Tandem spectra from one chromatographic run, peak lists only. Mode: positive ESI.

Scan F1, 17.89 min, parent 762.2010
(355.071, 100), (357.068, 81), (223.064, 63), (281.052, 57), (356.071, 47), (299.062, 35), (283.049, 29), (285.011, 29),
(225.047, 22), (282.052, 22), (267.000, 18), (301.060, 18), (341.019, 16), (287.008, 13), (431.088, 12), (224.065, 12),
(343.017, 12), (300.063, 12), (286.010, 11), (359.031, 9), (361.027, 9), (268.996, 8), (342.020, 8), (430.090, 7),
(184.074, 7), (207.033, 7), (227.040, 6), (267.999, 6), (149.045, 6), (226.043, 6), (429.090, 5), (371.103, 4),
(373.100, 4), (360.030, 4), (297.082, 3)

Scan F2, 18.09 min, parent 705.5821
(184.074, 100), (185.077, 28), (186.078, 11)

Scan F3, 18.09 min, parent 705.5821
(184.059, 100), (185.069, 30), (687.635, 13), (186.070, 11), (686.644, 4)

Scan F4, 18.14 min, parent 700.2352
(355.070, 100), (281.052, 32), (341.018, 30), (285.010, 22), (223.064, 20), (359.029, 19), (299.062, 18), (267.000, 15),
(429.090, 9), (225.043, 8), (149.045, 7), (371.102, 5), (297.083, 4)

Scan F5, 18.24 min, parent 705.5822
(184.074, 100), (185.077, 28), (186.078, 12)

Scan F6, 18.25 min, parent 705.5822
(184.030, 100), (185.015, 28), (687.549, 15), (186.012, 11), (686.531, 4)

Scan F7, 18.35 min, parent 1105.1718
(1071.278, 100), (1055.123, 77), (967.181, 45), (1070.498, 28), (999.394, 15), (983.118, 10), (755.716, 10), (1046.775, 9),
(968.378, 9), (754.634, 6), (976.725, 6), (1000.271, 5), (771.763, 5), (1089.574, 5), (894.368, 5), (699.112, 5),
(756.820, 4), (1087.868, 4), (526.361, 4), (972.515, 4), (805.525, 4), (1088.533, 4), (998.030, 3), (1040.796, 3),
(966.099, 3), (891.566, 3), (951.188, 3), (711.667, 3)

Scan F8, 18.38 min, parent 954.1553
(728.924, 100), (149.045, 61), (594.938, 48), (654.905, 39), (534.971, 34), (460.952, 33), (400.985, 28), (221.085, 23),
(147.066, 21), (742.976, 20), (668.958, 19), (281.052, 18), (344.977, 12), (326.967, 11), (341.019, 10), (299.063, 10),
(608.991, 9), (640.855, 8), (225.044, 8), (418.995, 8), (712.892, 7), (359.030, 6), (285.011, 6), (167.056, 6),
(475.007, 5), (239.096, 5), (266.999, 4), (726.944, 3), (207.033, 3)

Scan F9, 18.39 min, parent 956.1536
(730.923, 100), (149.045, 69), (596.937, 36), (656.905, 32), (221.085, 24), (729.927, 23), (744.977, 22), (147.066, 21),
(536.970, 19), (460.951, 19), (462.951, 19), (400.985, 17), (728.926, 16), (670.957, 15), (594.938, 15), (281.052, 14),
(534.971, 14), (402.983, 14), (655.908, 12), (535.971, 10), (595.938, 10), (344.977, 9), (299.063, 8), (461.952, 8),
(341.019, 8), (610.987, 7), (167.056, 7), (714.888, 7), (654.905, 7), (401.985, 6), (150.044, 6), (326.967, 6),
(642.857, 6), (300.063, 6), (359.029, 6), (151.042, 6)

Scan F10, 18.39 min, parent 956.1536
(907.110, 100), (923.153, 26), (939.057, 10), (906.184, 8), (833.159, 8), (819.127, 7), (921.183, 6), (922.530, 5)

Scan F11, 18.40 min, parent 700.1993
(237.080, 100), (221.086, 60), (149.045, 45), (400.984, 40), (355.073, 36), (475.005, 28), (341.021, 26), (239.093, 15),
(597.250, 14), (458.979, 13), (386.807, 12), (538.516, 12), (570.497, 12)

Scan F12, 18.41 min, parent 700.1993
(683.166, 100), (593.133, 14), (651.142, 14), (681.954, 5), (667.160, 5), (668.186, 4)

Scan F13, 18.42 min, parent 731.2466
(237.080, 100), (184.074, 45), (238.081, 41), (185.077, 7), (311.099, 6), (163.061, 4), (312.100, 3)

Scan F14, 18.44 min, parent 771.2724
(711.528, 100), (712.511, 48), (184.129, 8), (752.967, 4), (587.505, 3), (710.847, 3), (753.610, 3)

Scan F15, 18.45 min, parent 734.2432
(184.074, 100), (237.080, 17), (239.076, 15), (185.077, 15), (238.080, 10)

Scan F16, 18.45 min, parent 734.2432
(685.141, 100), (684.143, 30), (184.058, 12), (237.071, 5), (239.064, 4)

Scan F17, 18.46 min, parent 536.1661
(281.052, 100), (299.062, 61), (415.038, 49), (149.045, 45), (341.019, 16), (344.977, 15), (147.066, 15), (221.085, 13),
(326.967, 13), (223.064, 11), (359.030, 10), (167.056, 5), (239.096, 4), (225.044, 3)

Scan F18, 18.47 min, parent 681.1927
(237.080, 100), (163.061, 26), (281.052, 11), (221.085, 9), (149.045, 9), (299.062, 7), (355.071, 6), (311.098, 6),
(225.043, 5), (181.071, 4)

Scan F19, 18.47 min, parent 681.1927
(237.034, 100), (163.056, 12), (459.077, 12), (311.083, 12), (385.076, 11), (207.058, 6)

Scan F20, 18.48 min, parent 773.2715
(756.732, 100), (755.588, 71), (714.391, 64), (713.483, 61), (503.186, 28), (336.235, 24), (717.339, 21), (715.177, 21),
(266.945, 17), (675.540, 17), (411.318, 11), (354.384, 8), (383.238, 7), (513.366, 3)

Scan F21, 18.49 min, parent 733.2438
(237.080, 100), (184.074, 66), (238.080, 56), (239.076, 47), (240.078, 11), (163.061, 5), (311.099, 4), (312.099, 4)

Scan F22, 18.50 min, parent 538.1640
(283.049, 100), (281.052, 89), (417.035, 87), (149.045, 76), (301.060, 61), (299.062, 51), (282.052, 43), (300.063, 27),
(147.066, 25), (346.975, 20), (343.016, 20), (151.042, 19), (416.038, 17), (221.085, 17), (328.964, 16), (361.027, 13),
(415.037, 12), (223.068, 12), (150.044, 9), (341.019, 7), (344.976, 7), (345.977, 7), (326.967, 7), (167.056, 7),
(505.107, 6), (225.058, 6), (359.030, 6), (342.018, 5), (224.064, 5), (222.085, 5), (327.966, 5), (360.030, 4),
(239.095, 3), (357.068, 3)

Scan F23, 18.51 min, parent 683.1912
(237.080, 100), (239.076, 34), (163.061, 33), (238.081, 28), (149.045, 12), (281.052, 10), (221.085, 9), (165.057, 6),
(299.063, 6), (181.072, 5), (225.043, 5), (357.068, 5), (283.049, 5), (164.060, 4), (282.052, 4), (311.100, 4),
(147.066, 4), (301.061, 4), (355.070, 3)

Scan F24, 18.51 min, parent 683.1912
(237.050, 100), (239.079, 50), (238.054, 33), (163.050, 17), (461.231, 11), (311.082, 10), (313.067, 10), (206.949, 7),
(387.248, 6), (385.148, 6), (459.159, 6), (460.171, 4), (312.201, 4), (386.062, 4), (209.061, 3), (283.233, 3),
(164.065, 3)

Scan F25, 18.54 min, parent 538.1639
(283.049, 100), (419.034, 73), (301.059, 65), (149.045, 52), (285.046, 42), (151.042, 41), (284.049, 33), (281.052, 30),
(282.052, 28), (303.057, 23), (418.036, 23), (417.035, 23), (302.060, 22), (299.062, 19), (147.066, 16), (300.063, 15),
(348.972, 14), (223.080, 14), (346.975, 14), (345.014, 13), (149.063, 13), (150.044, 12), (343.017, 12), (328.963, 11),
(225.061, 9), (361.027, 9), (344.016, 8), (330.963, 8), (221.085, 7), (347.974, 7), (363.026, 7), (167.056, 6),
(329.964, 6), (507.107, 6), (222.087, 6), (224.067, 4)

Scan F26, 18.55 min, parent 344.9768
(328.344, 100), (204.106, 62), (316.976, 46), (271.038, 36), (152.145, 34), (299.201, 27), (279.249, 24), (105.998, 24),
(313.211, 24), (217.253, 22), (310.093, 20), (282.234, 20), (329.949, 14)

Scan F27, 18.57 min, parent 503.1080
(149.045, 100), (281.052, 96), (299.062, 61), (415.038, 54), (344.977, 38), (147.066, 34), (326.966, 32), (221.085, 28),
(341.019, 26), (359.029, 16), (167.056, 11), (239.096, 8)

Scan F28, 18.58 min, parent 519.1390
(281.052, 100), (149.045, 54), (299.062, 54), (344.977, 21), (415.037, 21), (147.066, 20), (326.965, 16), (341.018, 14),
(221.085, 14), (167.056, 7), (359.030, 6), (223.064, 6), (225.042, 5)

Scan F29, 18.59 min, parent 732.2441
(237.080, 100), (239.077, 32), (238.081, 27), (184.074, 26), (311.099, 5), (163.061, 4)

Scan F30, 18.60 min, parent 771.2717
(711.594, 100), (712.687, 96), (647.696, 42), (683.039, 9), (753.744, 8), (629.436, 8), (207.122, 7), (727.319, 6),
(540.225, 6), (706.404, 6), (387.413, 5), (535.461, 5), (708.631, 4), (673.788, 3)

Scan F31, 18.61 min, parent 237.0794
(104.100, 100), (219.254, 62), (220.258, 19), (165.171, 12), (218.190, 12)

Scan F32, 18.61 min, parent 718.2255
(237.032, 100), (311.081, 16), (371.067, 12), (385.072, 8), (355.035, 5), (445.107, 5), (207.038, 5), (459.115, 5),
(223.061, 3)

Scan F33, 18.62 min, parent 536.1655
(281.052, 100), (299.062, 59), (415.038, 48), (149.045, 45), (147.066, 16), (344.977, 16), (341.019, 15), (326.966, 13),
(221.085, 13), (223.064, 10), (359.029, 9), (167.056, 4), (239.096, 3)

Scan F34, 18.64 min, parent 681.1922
(237.080, 100), (163.061, 26), (281.052, 12), (149.045, 9), (221.085, 8), (299.062, 6), (225.044, 6), (355.070, 5),
(181.071, 5), (311.100, 4)

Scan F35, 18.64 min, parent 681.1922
(237.056, 100), (311.052, 12), (459.134, 12), (163.091, 12), (385.072, 10), (207.060, 6), (429.186, 3)

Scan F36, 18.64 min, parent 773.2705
(713.610, 100), (755.897, 89), (757.009, 76), (648.631, 59), (649.672, 46), (668.716, 44), (714.561, 41), (737.809, 27),
(699.949, 22), (758.858, 15), (557.863, 13), (541.200, 11), (431.403, 10), (675.536, 10), (237.106, 9), (543.729, 9),
(611.235, 9), (283.147, 7), (160.864, 7), (471.147, 6), (476.940, 5), (466.723, 5)

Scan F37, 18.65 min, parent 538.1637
(283.049, 100), (417.036, 92), (281.052, 91), (149.045, 78), (301.060, 59), (299.062, 52), (282.052, 44), (300.063, 28),
(147.066, 26), (346.975, 21), (343.017, 20), (221.085, 19), (151.042, 18), (416.038, 15), (328.965, 14), (361.027, 14),
(223.066, 12), (415.037, 11), (150.044, 11), (341.018, 9), (344.976, 9), (225.059, 7), (167.056, 7), (505.107, 6),
(342.020, 6), (222.085, 5), (326.967, 5), (327.968, 5), (359.030, 4), (357.073, 4), (345.976, 4), (360.031, 4),
(224.063, 3)

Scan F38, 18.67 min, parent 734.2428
(184.074, 100), (185.077, 16), (237.080, 12), (239.076, 10), (238.080, 6)

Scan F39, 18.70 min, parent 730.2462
(681.183, 100), (184.023, 12), (237.017, 12), (680.496, 10)

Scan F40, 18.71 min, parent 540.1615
(283.049, 100), (419.034, 67), (301.060, 62), (149.045, 46), (285.046, 43), (151.042, 38), (284.049, 35), (303.056, 30),
(281.052, 29), (417.035, 27), (282.052, 27), (147.066, 20), (418.035, 18), (302.060, 17), (299.064, 16), (343.018, 15),
(345.015, 15), (300.063, 15), (150.044, 14), (223.077, 13), (149.063, 13), (328.965, 12), (348.972, 11), (330.960, 9),
(346.976, 8), (221.084, 7), (363.020, 7), (361.027, 7), (344.015, 6), (329.964, 6), (227.040, 6), (225.060, 5),
(347.974, 5), (292.809, 4), (487.276, 4), (169.052, 4)

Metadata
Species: Homo sapiens
Mass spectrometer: LTQ Velos ETD
This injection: method: lipidomics LC-MS/MS positive mode; clinical group: reference population (no known metabolic disease); material: cerebrospinal fluid
Project: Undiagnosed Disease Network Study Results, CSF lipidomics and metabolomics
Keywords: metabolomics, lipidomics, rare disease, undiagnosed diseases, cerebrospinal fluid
